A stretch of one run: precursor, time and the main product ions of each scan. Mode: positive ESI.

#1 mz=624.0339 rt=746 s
208.969 <1>; 247.934 <1>; 289.943 <2>; 311.947 <1>; 331.954 <2>; 333.949 <1>; 351.961 <1>; 373.965 <2>; 393.972 <4>; 394.968 <1>; 395.965 <1>; 413.977 <2>; 415.973 <2>; 455.987 <5>; 457.980 <2>; 475.993 <4>; 477.991 <5>; 540.006 <16>; 541.010 <2>; 558.017 <4>; 622.029 <100>; 624.031 <3>

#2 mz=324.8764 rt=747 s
132.949 <10>; 151.041 <11>; 152.908 <9>; 152.948 <21>; 153.896 <17>; 164.967 <17>; 166.969 <17>; 168.917 <100>; 170.917 <31>; 170.963 <19>; 171.907 <24>; 182.060 <10>; 184.975 <15>; 186.928 <70>; 187.208 <10>; 188.927 <30>; 190.873 <15>; 193.981 <10>; 202.022 <10>; 203.139 <10>; 246.931 <20>; 295.118 <10>

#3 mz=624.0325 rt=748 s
204.975 <1>; 269.938 <1>; 285.955 <1>; 289.945 <2>; 290.926 <1>; 309.950 <1>; 329.958 <1>; 331.953 <2>; 351.962 <1>; 393.970 <5>; 395.966 <1>; 413.976 <2>; 415.975 <2>; 455.988 <3>; 475.995 <4>; 477.990 <3>; 540.005 <15>; 541.009 <3>; 558.015 <5>; 622.029 <100>; 624.036 <3>

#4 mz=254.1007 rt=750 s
101.922 <6>; 102.932 <6>; 103.905 <3>; 121.971 <3>; 132.963 <16>; 133.958 <4>; 134.957 <100>; 150.952 <16>; 152.968 <14>; 154.980 <4>; 160.954 <4>; 161.889 <8>; 168.950 <8>; 170.918 <4>; 176.911 <6>; 176.955 <5>; 178.909 <4>; 178.946 <14>; 194.000 <3>; 194.922 <5>; 196.959 <4>; 213.113 <4>

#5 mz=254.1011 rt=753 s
95.966 <3>; 102.931 <5>; 102.953 <3>; 104.110 <4>; 118.925 <4>; 119.934 <7>; 132.961 <18>; 133.913 <3>; 133.964 <3>; 134.835 <4>; 134.957 <100>; 148.958 <6>; 150.954 <27>; 152.969 <19>; 176.911 <4>; 177.946 <5>; 178.908 <3>; 178.947 <19>; 181.891 <4>; 196.919 <7>; 196.956 <14>; 204.965 <3>

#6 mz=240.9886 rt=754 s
95.123 <12>; 100.942 <9>; 120.942 <9>; 134.957 <18>; 134.980 <17>; 135.934 <8>; 135.985 <8>; 141.839 <8>; 145.950 <8>; 150.955 <8>; 152.064 <8>; 152.872 <10>; 152.994 <13>; 155.981 <17>; 162.974 <100>; 163.977 <14>; 165.144 <9>; 172.096 <9>; 180.985 <65>; 183.019 <9>; 199.001 <18>; 214.132 <8>

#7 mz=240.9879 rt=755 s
105.918 <12>; 120.127 <12>; 120.922 <10>; 121.966 <13>; 132.953 <13>; 134.981 <29>; 135.052 <12>; 145.945 <11>; 147.954 <11>; 152.037 <10>; 162.916 <10>; 162.974 <100>; 163.983 <10>; 164.917 <11>; 167.950 <10>; 178.086 <11>; 180.985 <70>; 182.978 <12>; 198.997 <25>; 199.019 <11>; 216.905 <10>; 222.034 <11>

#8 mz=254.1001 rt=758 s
89.939 <6>; 93.899 <4>; 99.932 <4>; 102.931 <5>; 132.940 <6>; 132.962 <11>; 134.957 <100>; 148.956 <5>; 150.950 <10>; 152.967 <11>; 158.955 <5>; 163.881 <6>; 167.068 <3>; 169.119 <3>; 173.103 <3>; 176.912 <7>; 178.906 <4>; 178.948 <12>; 183.138 <3>; 188.964 <4>; 191.074 <4>; 196.955 <10>

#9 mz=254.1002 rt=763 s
101.959 <5>; 102.932 <7>; 109.883 <5>; 119.001 <4>; 124.112 <5>; 127.070 <5>; 132.961 <15>; 133.960 <6>; 134.956 <100>; 141.988 <5>; 144.950 <4>; 148.957 <9>; 150.949 <9>; 150.974 <10>; 152.967 <23>; 172.098 <6>; 176.920 <6>; 176.958 <5>; 178.912 <7>; 178.947 <16>; 191.926 <4>; 196.959 <14>

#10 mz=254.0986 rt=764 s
101.075 <4>; 119.932 <10>; 132.962 <22>; 133.912 <5>; 134.957 <100>; 150.951 <6>; 151.969 <5>; 152.967 <11>; 162.997 <4>; 163.885 <5>; 168.958 <3>; 172.096 <5>; 176.913 <5>; 178.948 <17>; 178.984 <4>; 184.998 <3>; 192.969 <4>; 196.957 <9>; 203.023 <4>; 204.885 <4>; 216.849 <3>; 231.130 <3>

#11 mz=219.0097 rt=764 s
60.899 <10>; 101.923 <15>; 102.995 <10>; 122.987 <13>; 132.940 <16>; 132.961 <10>; 134.957 <100>; 135.930 <10>; 135.957 <20>; 136.952 <14>; 138.970 <12>; 140.996 <12>; 142.994 <15>; 143.984 <16>; 147.090 <9>; 152.964 <18>; 152.989 <12>; 157.008 <10>; 159.004 <22>; 161.069 <10>; 165.921 <10>; 178.941 <12>

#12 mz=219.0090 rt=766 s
101.922 <10>; 102.932 <14>; 107.001 <9>; 116.978 <13>; 119.931 <24>; 122.991 <10>; 127.009 <8>; 133.969 <8>; 134.957 <100>; 136.029 <9>; 138.968 <8>; 140.995 <13>; 143.899 <8>; 151.047 <8>; 152.965 <37>; 158.953 <8>; 159.008 <18>; 160.999 <28>; 162.939 <8>; 178.920 <8>; 185.112 <8>; 213.049 <10>

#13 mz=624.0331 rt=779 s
125.993 <2>; 245.936 <3>; 267.942 <1>; 289.943 <1>; 329.963 <2>; 331.954 <2>; 333.953 <1>; 351.958 <2>; 353.960 <2>; 393.968 <6>; 395.966 <1>; 413.976 <3>; 415.973 <3>; 455.988 <5>; 475.993 <3>; 477.990 <5>; 540.006 <19>; 541.011 <2>; 558.016 <4>; 559.020 <1>; 622.029 <100>; 624.033 <3>

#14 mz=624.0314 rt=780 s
125.993 <1>; 267.944 <1>; 274.932 <1>; 290.928 <1>; 331.955 <3>; 333.950 <1>; 351.960 <2>; 354.938 <1>; 393.971 <4>; 395.967 <2>; 413.975 <3>; 415.975 <2>; 455.986 <3>; 457.988 <2>; 475.992 <2>; 477.988 <8>; 540.008 <16>; 541.004 <2>; 558.018 <5>; 559.015 <1>; 622.030 <100>; 624.034 <3>

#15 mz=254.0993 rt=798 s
106.021 <7>; 108.959 <7>; 118.925 <10>; 120.939 <6>; 128.950 <7>; 132.940 <6>; 132.962 <10>; 134.957 <100>; 151.087 <6>; 152.967 <10>; 160.994 <7>; 168.962 <8>; 170.946 <11>; 172.948 <7>; 174.061 <6>; 175.952 <6>; 176.912 <12>; 178.947 <21>; 180.989 <8>; 187.889 <7>; 194.943 <6>; 196.954 <9>

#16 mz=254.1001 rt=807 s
77.968 <9>; 99.012 <9>; 102.930 <10>; 112.081 <9>; 134.957 <100>; 150.951 <10>; 152.965 <14>; 155.887 <10>; 158.084 <10>; 158.954 <11>; 161.884 <11>; 163.885 <12>; 172.099 <21>; 174.948 <9>; 176.914 <15>; 176.997 <14>; 178.945 <22>; 179.894 <14>; 181.903 <9>; 195.957 <9>; 196.961 <9>; 213.038 <9>

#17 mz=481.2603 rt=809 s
110.073 <16>; 126.057 <11>; 127.021 <12>; 128.089 <15>; 156.948 <11>; 166.093 <12>; 172.100 <24>; 186.958 <12>; 188.074 <14>; 226.084 <11>; 259.208 <12>; 269.929 <12>; 295.224 <12>; 314.183 <12>; 323.995 <11>; 359.250 <16>; 367.064 <11>; 405.227 <10>; 406.144 <11>; 417.219 <11>; 423.280 <11>; 481.260 <100>

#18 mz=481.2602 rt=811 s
107.092 <14>; 134.113 <11>; 136.075 <14>; 143.939 <11>; 168.982 <11>; 210.994 <11>; 284.191 <11>; 286.152 <13>; 303.786 <11>; 318.866 <11>; 324.098 <13>; 324.879 <12>; 328.998 <11>; 342.237 <11>; 359.238 <10>; 373.187 <12>; 376.929 <11>; 423.229 <17>; 433.705 <11>; 476.987 <11>; 477.730 <12>; 481.259 <100>

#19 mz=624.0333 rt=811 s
289.941 <2>; 331.952 <4>; 351.959 <2>; 352.949 <1>; 393.971 <4>; 413.976 <2>; 415.975 <2>; 455.988 <3>; 457.984 <1>; 475.994 <3>; 477.990 <7>; 478.985 <1>; 540.005 <14>; 541.009 <3>; 558.016 <6>; 559.022 <1>; 622.029 <100>; 624.030 <3>

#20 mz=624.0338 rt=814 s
125.992 <1>; 186.968 <1>; 287.946 <1>; 289.945 <1>; 329.957 <2>; 331.957 <1>; 351.959 <2>; 353.959 <1>; 393.967 <5>; 413.975 <4>; 415.973 <3>; 455.988 <3>; 457.985 <1>; 475.994 <4>; 477.989 <6>; 540.005 <15>; 541.009 <2>; 558.015 <5>; 622.029 <100>; 624.030 <3>

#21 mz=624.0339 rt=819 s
245.938 <1>; 269.936 <1>; 287.947 <1>; 289.946 <2>; 290.930 <1>; 291.938 <1>; 292.919 <1>; 331.952 <4>; 333.946 <1>; 351.962 <2>; 393.972 <4>; 413.976 <3>; 415.975 <2>; 455.988 <3>; 457.984 <1>; 475.994 <3>; 477.989 <6>; 540.005 <14>; 541.011 <2>; 558.017 <5>; 622.029 <100>; 624.034 <2>

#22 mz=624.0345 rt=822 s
125.992 <2>; 269.936 <1>; 289.947 <3>; 291.936 <1>; 311.945 <1>; 331.954 <2>; 351.961 <1>; 373.962 <1>; 393.971 <4>; 395.967 <1>; 413.975 <2>; 415.973 <2>; 455.989 <2>; 457.987 <2>; 475.995 <5>; 477.990 <5>; 478.991 <2>; 540.005 <15>; 541.008 <2>; 558.016 <4>; 622.028 <100>; 624.033 <3>

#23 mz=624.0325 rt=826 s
269.936 <1>; 289.942 <1>; 291.939 <2>; 311.947 <2>; 331.954 <2>; 351.962 <2>; 393.971 <3>; 395.964 <1>; 413.976 <3>; 415.975 <3>; 455.988 <3>; 475.993 <3>; 477.989 <6>; 478.990 <1>; 540.007 <13>; 541.005 <3>; 558.016 <4>; 622.029 <100>; 624.034 <3>

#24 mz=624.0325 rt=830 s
125.991 <2>; 269.936 <2>; 289.946 <3>; 290.926 <2>; 311.952 <2>; 331.958 <3>; 351.958 <2>; 353.956 <2>; 393.970 <5>; 395.963 <1>; 413.978 <3>; 415.970 <2>; 455.988 <4>; 457.979 <1>; 475.992 <4>; 477.989 <7>; 540.006 <16>; 541.007 <3>; 558.016 <6>; 559.014 <1>; 622.029 <100>; 624.034 <4>

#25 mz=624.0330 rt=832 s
247.931 <2>; 248.978 <1>; 269.935 <2>; 287.944 <1>; 289.942 <2>; 311.949 <1>; 331.954 <2>; 333.951 <1>; 351.959 <1>; 373.961 <2>; 391.974 <1>; 393.971 <4>; 413.976 <2>; 415.971 <2>; 455.988 <4>; 475.994 <4>; 477.989 <7>; 540.006 <14>; 541.010 <2>; 558.015 <6>; 622.030 <100>; 624.038 <3>

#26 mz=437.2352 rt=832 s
120.998 <10>; 137.935 <13>; 139.006 <9>; 141.049 <9>; 150.948 <8>; 152.948 <18>; 158.972 <9>; 162.974 <26>; 168.958 <9>; 170.956 <16>; 172.955 <9>; 240.085 <9>; 242.865 <9>; 254.926 <10>; 257.110 <9>; 269.060 <9>; 302.133 <9>; 316.902 <15>; 346.991 <10>; 353.087 <14>; 364.149 <9>; 437.235 <100>

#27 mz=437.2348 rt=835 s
61.941 <11>; 139.010 <9>; 152.946 <38>; 157.018 <12>; 162.974 <14>; 165.016 <9>; 165.040 <9>; 191.951 <9>; 202.859 <10>; 222.900 <9>; 233.056 <9>; 249.166 <11>; 251.049 <9>; 280.817 <8>; 325.145 <10>; 333.949 <9>; 358.192 <9>; 376.929 <8>; 393.304 <9>; 396.250 <9>; 417.008 <11>; 437.236 <100>

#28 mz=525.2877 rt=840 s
130.092 <8>; 152.947 <8>; 172.098 <10>; 187.010 <7>; 200.944 <8>; 210.097 <8>; 230.971 <9>; 239.054 <9>; 246.927 <8>; 248.973 <12>; 277.824 <11>; 278.971 <9>; 297.157 <12>; 301.156 <8>; 310.135 <8>; 341.165 <9>; 373.209 <11>; 377.280 <9>; 380.953 <7>; 522.002 <8>; 523.269 <8>; 525.285 <100>

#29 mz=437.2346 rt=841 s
49.973 <12>; 121.003 <11>; 133.070 <10>; 133.116 <11>; 137.927 <11>; 152.947 <11>; 170.957 <12>; 173.134 <11>; 212.087 <19>; 238.295 <9>; 253.157 <9>; 284.933 <10>; 287.175 <10>; 313.051 <10>; 314.928 <11>; 317.100 <10>; 317.987 <10>; 331.038 <9>; 368.906 <9>; 397.962 <14>; 416.505 <10>; 437.234 <100>

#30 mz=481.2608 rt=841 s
141.125 <7>; 154.016 <6>; 172.099 <11>; 174.140 <7>; 181.956 <7>; 194.081 <10>; 216.899 <8>; 263.024 <7>; 270.776 <7>; 272.151 <7>; 291.870 <7>; 317.116 <6>; 319.172 <7>; 321.128 <6>; 321.182 <7>; 324.664 <6>; 324.994 <7>; 365.159 <7>; 401.200 <9>; 401.236 <8>; 473.162 <7>; 481.263 <100>

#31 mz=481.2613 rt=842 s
131.010 <9>; 137.046 <9>; 150.990 <11>; 158.099 <11>; 172.102 <10>; 173.972 <10>; 194.996 <10>; 249.163 <10>; 285.043 <9>; 325.822 <9>; 341.030 <9>; 367.069 <9>; 368.006 <9>; 371.783 <10>; 383.001 <11>; 401.160 <11>; 405.139 <10>; 437.242 <9>; 463.809 <11>; 466.875 <9>; 479.248 <10>; 481.261 <100>

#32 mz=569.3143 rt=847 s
90.973 <8>; 144.085 <11>; 171.115 <10>; 172.096 <12>; 177.050 <10>; 217.039 <8>; 240.048 <9>; 247.105 <11>; 269.152 <11>; 311.018 <10>; 322.940 <11>; 328.926 <8>; 341.022 <9>; 372.197 <8>; 410.434 <9>; 432.253 <9>; 437.247 <10>; 509.300 <10>; 520.109 <10>; 523.155 <8>; 550.431 <10>; 569.313 <100>

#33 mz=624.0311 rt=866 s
172.095 <1>; 248.980 <1>; 267.945 <1>; 269.941 <1>; 289.943 <1>; 290.927 <1>; 331.955 <3>; 353.955 <2>; 393.970 <4>; 413.976 <3>; 415.971 <2>; 455.987 <2>; 475.994 <4>; 477.987 <7>; 478.988 <1>; 540.005 <14>; 540.104 <1>; 541.010 <2>; 558.015 <5>; 559.021 <1>; 622.029 <100>; 624.037 <3>

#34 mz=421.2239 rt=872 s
93.071 <9>; 108.048 <7>; 123.966 <9>; 135.121 <7>; 146.981 <7>; 151.109 <7>; 160.948 <7>; 171.043 <8>; 215.023 <9>; 248.197 <7>; 259.157 <9>; 264.244 <7>; 273.142 <10>; 278.125 <7>; 313.097 <8>; 343.223 <8>; 357.297 <7>; 363.155 <7>; 378.076 <9>; 419.264 <7>; 419.314 <8>; 421.218 <100>

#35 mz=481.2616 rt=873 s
133.109 <8>; 147.011 <8>; 172.099 <7>; 182.984 <6>; 193.088 <7>; 198.965 <9>; 213.084 <7>; 231.036 <6>; 232.968 <6>; 249.112 <6>; 254.138 <8>; 256.272 <7>; 261.164 <10>; 291.870 <6>; 298.313 <7>; 309.277 <7>; 325.725 <7>; 331.219 <7>; 357.204 <7>; 367.164 <7>; 419.378 <6>; 481.260 <100>

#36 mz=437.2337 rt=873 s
107.049 <6>; 107.088 <8>; 148.003 <6>; 172.081 <6>; 178.994 <6>; 185.009 <6>; 199.027 <7>; 205.105 <6>; 213.081 <7>; 256.989 <8>; 315.836 <7>; 331.165 <9>; 332.143 <6>; 343.261 <7>; 346.155 <6>; 349.194 <7>; 361.224 <7>; 383.215 <6>; 404.867 <8>; 422.363 <7>; 435.275 <7>; 437.236 <100>

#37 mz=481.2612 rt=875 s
117.872 <6>; 121.040 <6>; 148.017 <6>; 170.095 <6>; 172.097 <8>; 173.105 <7>; 191.019 <6>; 206.057 <6>; 208.926 <7>; 262.016 <6>; 299.175 <7>; 315.188 <6>; 344.231 <9>; 357.229 <6>; 357.880 <6>; 360.177 <8>; 362.161 <6>; 397.223 <7>; 405.163 <6>; 420.253 <6>; 446.183 <6>; 481.261 <100>

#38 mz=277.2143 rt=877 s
105.071 <2>; 109.105 <2>; 119.082 <2>; 121.029 <10>; 122.030 <2>; 135.112 <3>; 147.112 <2>; 148.867 <2>; 149.025 <100>; 150.028 <15>; 151.005 <2>; 161.024 <2>; 161.130 <2>; 163.968 <2>; 169.969 <4>; 171.035 <3>; 181.967 <2>; 190.061 <2>; 192.086 <2>; 212.022 <3>; 259.215 <2>; 262.132 <2>

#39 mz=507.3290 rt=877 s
153.095 <6>; 170.915 <6>; 172.096 <6>; 173.134 <7>; 181.993 <6>; 190.882 <6>; 195.143 <8>; 208.091 <6>; 219.106 <7>; 246.138 <7>; 254.116 <6>; 268.237 <7>; 279.068 <7>; 301.176 <7>; 315.190 <9>; 343.216 <8>; 358.968 <6>; 377.199 <8>; 379.299 <7>; 410.261 <8>; 491.558 <7>; 507.331 <100>

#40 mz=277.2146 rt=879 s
93.035 <6>; 113.098 <6>; 121.029 <8>; 125.099 <6>; 131.088 <5>; 146.854 <6>; 149.024 <100>; 149.053 <7>; 150.024 <15>; 150.051 <5>; 166.919 <5>; 171.975 <4>; 189.087 <5>; 196.007 <5>; 205.122 <4>; 212.017 <5>; 213.023 <11>; 223.209 <4>; 231.169 <5>; 260.172 <5>; 275.209 <4>; 277.211 <4>

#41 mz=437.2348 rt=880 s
127.048 <8>; 151.158 <7>; 159.115 <7>; 169.029 <6>; 170.949 <7>; 177.016 <8>; 199.061 <8>; 213.955 <7>; 214.255 <6>; 214.988 <6>; 229.068 <8>; 260.208 <7>; 277.218 <7>; 285.087 <7>; 296.106 <7>; 329.164 <7>; 343.144 <7>; 347.258 <7>; 393.308 <9>; 408.005 <8>; 435.268 <12>; 437.234 <100>

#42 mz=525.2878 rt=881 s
103.955 <7>; 140.076 <7>; 145.098 <6>; 164.923 <9>; 168.071 <7>; 172.101 <7>; 188.014 <8>; 210.097 <8>; 226.036 <7>; 229.098 <8>; 231.066 <8>; 238.965 <7>; 246.119 <7>; 254.100 <15>; 301.142 <7>; 315.938 <7>; 331.223 <6>; 352.989 <7>; 389.371 <7>; 522.591 <13>; 523.596 <11>; 525.289 <100>

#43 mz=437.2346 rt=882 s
95.086 <9>; 111.120 <8>; 125.903 <8>; 139.045 <8>; 160.961 <9>; 173.118 <10>; 185.012 <8>; 185.883 <8>; 196.966 <10>; 199.962 <9>; 212.991 <9>; 213.990 <9>; 214.255 <15>; 240.180 <11>; 248.247 <8>; 286.764 <10>; 294.163 <14>; 393.304 <9>; 396.428 <9>; 432.018 <8>; 434.268 <10>; 437.235 <100>

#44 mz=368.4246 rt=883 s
93.069 <8>; 105.089 <10>; 109.063 <7>; 121.964 <7>; 138.058 <8>; 141.995 <7>; 155.944 <8>; 158.079 <8>; 168.892 <9>; 184.891 <7>; 197.069 <8>; 199.117 <7>; 202.005 <7>; 293.206 <7>; 297.184 <7>; 321.182 <9>; 324.324 <26>; 325.324 <7>; 327.226 <17>; 329.233 <13>; 331.331 <12>; 368.425 <100>

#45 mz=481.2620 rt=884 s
87.043 <11>; 109.097 <9>; 155.072 <10>; 166.170 <11>; 179.191 <10>; 184.889 <11>; 196.030 <11>; 211.156 <10>; 225.018 <10>; 227.092 <9>; 254.031 <9>; 256.979 <9>; 273.106 <10>; 314.290 <10>; 317.126 <11>; 401.192 <9>; 426.121 <11>; 433.419 <11>; 439.216 <10>; 479.276 <18>; 479.444 <14>; 481.261 <100>

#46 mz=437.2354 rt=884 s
77.067 <9>; 109.034 <7>; 121.098 <7>; 131.088 <7>; 141.021 <6>; 153.017 <7>; 156.024 <8>; 168.952 <7>; 169.019 <9>; 179.074 <9>; 189.916 <8>; 192.941 <7>; 195.997 <8>; 197.030 <7>; 198.005 <7>; 211.997 <8>; 250.992 <7>; 324.142 <7>; 391.355 <7>; 394.306 <8>; 400.249 <7>; 437.236 <100>

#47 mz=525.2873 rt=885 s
95.088 <6>; 105.073 <7>; 116.993 <7>; 121.112 <8>; 138.963 <8>; 147.122 <6>; 172.101 <8>; 181.945 <6>; 184.889 <7>; 240.266 <7>; 252.876 <6>; 260.240 <6>; 283.314 <7>; 290.249 <7>; 297.247 <12>; 328.285 <7>; 369.159 <7>; 437.248 <9>; 522.499 <7>; 522.600 <16>; 523.599 <11>; 525.289 <100>

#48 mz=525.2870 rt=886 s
110.068 <8>; 186.890 <8>; 207.014 <9>; 251.127 <7>; 254.094 <13>; 255.112 <7>; 284.168 <8>; 289.947 <7>; 301.142 <8>; 313.216 <7>; 325.679 <8>; 355.193 <8>; 371.791 <8>; 387.247 <8>; 419.353 <8>; 443.391 <10>; 445.369 <8>; 481.845 <8>; 522.597 <30>; 523.265 <8>; 523.604 <16>; 525.289 <100>

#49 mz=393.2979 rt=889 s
97.052 <22>; 100.081 <21>; 107.082 <22>; 147.083 <20>; 149.061 <19>; 149.137 <19>; 150.029 <22>; 155.039 <21>; 169.989 <21>; 184.892 <24>; 200.086 <21>; 239.039 <21>; 247.033 <19>; 265.227 <25>; 325.270 <24>; 326.260 <22>; 333.256 <21>; 347.247 <20>; 347.287 <20>; 379.322 <20>; 391.213 <19>; 393.294 <100>

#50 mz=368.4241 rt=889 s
109.099 <7>; 112.041 <9>; 129.055 <11>; 134.127 <7>; 141.068 <6>; 147.112 <6>; 149.095 <7>; 150.100 <6>; 160.994 <7>; 162.975 <6>; 168.961 <6>; 184.106 <7>; 184.893 <6>; 189.008 <9>; 263.156 <7>; 284.198 <6>; 291.252 <7>; 324.328 <9>; 325.327 <12>; 332.338 <7>; 349.279 <8>; 368.426 <100>

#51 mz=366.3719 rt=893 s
73.915 <59>; 97.105 <56>; 107.085 <70>; 109.105 <55>; 138.018 <61>; 142.121 <56>; 147.121 <61>; 149.134 <61>; 152.118 <56>; 160.966 <63>; 212.196 <76>; 227.179 <58>; 255.144 <57>; 268.302 <59>; 320.224 <60>; 324.327 <80>; 325.213 <100>; 326.170 <60>; 327.228 <64>; 330.211 <57>; 331.259 <56>; 345.286 <67>

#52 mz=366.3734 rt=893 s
95.087 <76>; 109.103 <41>; 114.097 <96>; 125.095 <45>; 135.114 <49>; 138.130 <45>; 145.935 <42>; 149.133 <45>; 151.110 <50>; 151.148 <54>; 163.010 <45>; 206.160 <41>; 247.008 <53>; 272.876 <42>; 275.268 <43>; 291.225 <49>; 294.170 <42>; 295.135 <41>; 302.247 <49>; 324.325 <100>; 327.237 <74>; 332.338 <50>

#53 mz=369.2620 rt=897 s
101.060 <10>; 111.047 <10>; 115.134 <10>; 147.117 <10>; 162.909 <10>; 164.947 <9>; 184.888 <27>; 193.118 <11>; 193.201 <10>; 196.194 <10>; 238.222 <11>; 289.220 <10>; 320.302 <10>; 324.327 <25>; 325.336 <10>; 326.189 <10>; 327.230 <9>; 327.266 <13>; 340.707 <13>; 355.324 <11>; 358.938 <12>; 369.263 <100>

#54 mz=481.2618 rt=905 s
162.904 <5>; 184.889 <7>; 185.886 <5>; 226.949 <5>; 247.109 <4>; 280.085 <8>; 286.115 <5>; 319.869 <5>; 324.335 <6>; 326.965 <5>; 389.109 <5>; 393.245 <5>; 436.321 <5>; 437.352 <5>; 438.050 <5>; 442.296 <5>; 479.245 <11>; 479.300 <4>; 479.341 <5>; 479.399 <5>; 479.440 <11>; 481.262 <100>

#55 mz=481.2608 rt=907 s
61.056 <6>; 111.080 <5>; 113.094 <6>; 120.003 <5>; 122.065 <7>; 137.142 <6>; 140.067 <6>; 158.081 <9>; 172.123 <6>; 185.112 <8>; 233.041 <6>; 240.079 <6>; 262.853 <6>; 268.107 <6>; 323.159 <9>; 326.128 <6>; 349.198 <7>; 375.195 <6>; 376.220 <7>; 416.258 <7>; 437.302 <6>; 481.260 <100>

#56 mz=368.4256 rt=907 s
97.101 <9>; 101.062 <12>; 127.943 <8>; 129.058 <9>; 135.078 <9>; 136.112 <10>; 163.938 <8>; 164.922 <9>; 167.074 <10>; 172.100 <9>; 184.889 <16>; 185.212 <9>; 197.983 <8>; 252.873 <12>; 264.930 <10>; 303.340 <8>; 324.327 <15>; 327.237 <10>; 333.281 <9>; 339.201 <10>; 339.915 <9>; 368.426 <100>

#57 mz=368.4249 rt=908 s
70.072 <7>; 101.060 <16>; 109.101 <8>; 123.115 <8>; 129.054 <19>; 133.110 <10>; 139.118 <9>; 139.155 <8>; 178.963 <8>; 184.213 <8>; 184.891 <27>; 226.066 <8>; 227.794 <8>; 260.243 <7>; 280.168 <9>; 297.181 <7>; 324.324 <27>; 324.378 <8>; 325.327 <19>; 333.274 <9>; 366.886 <8>; 368.425 <100>

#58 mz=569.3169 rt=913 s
133.087 <9>; 167.019 <9>; 172.097 <10>; 205.114 <12>; 216.022 <9>; 226.964 <9>; 232.065 <9>; 249.954 <10>; 283.264 <10>; 284.815 <9>; 290.076 <10>; 312.236 <9>; 316.999 <9>; 328.865 <11>; 337.095 <16>; 358.332 <9>; 468.194 <10>; 515.293 <9>; 525.022 <10>; 566.573 <15>; 567.306 <12>; 569.312 <100>

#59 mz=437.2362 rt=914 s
65.004 <7>; 98.984 <7>; 124.908 <8>; 126.981 <7>; 143.980 <9>; 151.115 <8>; 158.956 <10>; 165.165 <7>; 168.949 <9>; 169.049 <8>; 170.051 <8>; 172.102 <7>; 173.097 <7>; 184.886 <12>; 187.032 <7>; 187.146 <7>; 188.197 <9>; 199.962 <7>; 204.894 <8>; 214.992 <8>; 246.753 <7>; 437.235 <100>

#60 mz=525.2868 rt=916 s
160.981 <11>; 172.100 <10>; 184.070 <10>; 184.892 <10>; 185.107 <9>; 195.096 <9>; 216.966 <10>; 232.086 <11>; 237.119 <10>; 238.032 <9>; 249.109 <11>; 254.101 <10>; 285.940 <12>; 287.994 <10>; 324.804 <10>; 386.186 <9>; 419.142 <9>; 459.896 <10>; 522.599 <17>; 523.596 <11>; 523.647 <11>; 525.290 <100>

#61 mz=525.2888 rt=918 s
135.085 <7>; 135.119 <7>; 140.913 <7>; 185.889 <7>; 197.061 <8>; 252.875 <8>; 335.914 <7>; 350.321 <8>; 357.147 <6>; 361.088 <8>; 406.221 <7>; 419.028 <7>; 424.126 <8>; 459.449 <7>; 471.439 <7>; 517.674 <8>; 522.595 <19>; 523.209 <7>; 523.297 <9>; 523.483 <7>; 523.600 <9>; 525.288 <100>

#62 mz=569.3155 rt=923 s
118.975 <11>; 124.114 <11>; 184.887 <13>; 185.066 <12>; 191.038 <16>; 192.922 <16>; 226.957 <31>; 244.845 <12>; 254.100 <12>; 261.077 <12>; 276.166 <12>; 316.910 <14>; 324.797 <13>; 328.789 <14>; 356.351 <16>; 390.475 <13>; 427.366 <16>; 494.754 <15>; 525.304 <13>; 540.095 <14>; 567.296 <13>; 569.315 <100>

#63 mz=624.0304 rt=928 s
172.097 <2>; 245.937 <2>; 269.938 <1>; 290.928 <1>; 309.951 <2>; 331.955 <2>; 349.968 <2>; 352.938 <1>; 393.970 <5>; 411.985 <2>; 413.973 <3>; 415.973 <4>; 455.987 <4>; 475.994 <4>; 477.986 <7>; 478.990 <1>; 540.007 <16>; 541.010 <2>; 558.017 <6>; 622.029 <100>; 622.145 <2>; 624.034 <4>

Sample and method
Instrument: maXis
Run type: blank
Project: Cave Bacteria Metabolic Profiling
Repository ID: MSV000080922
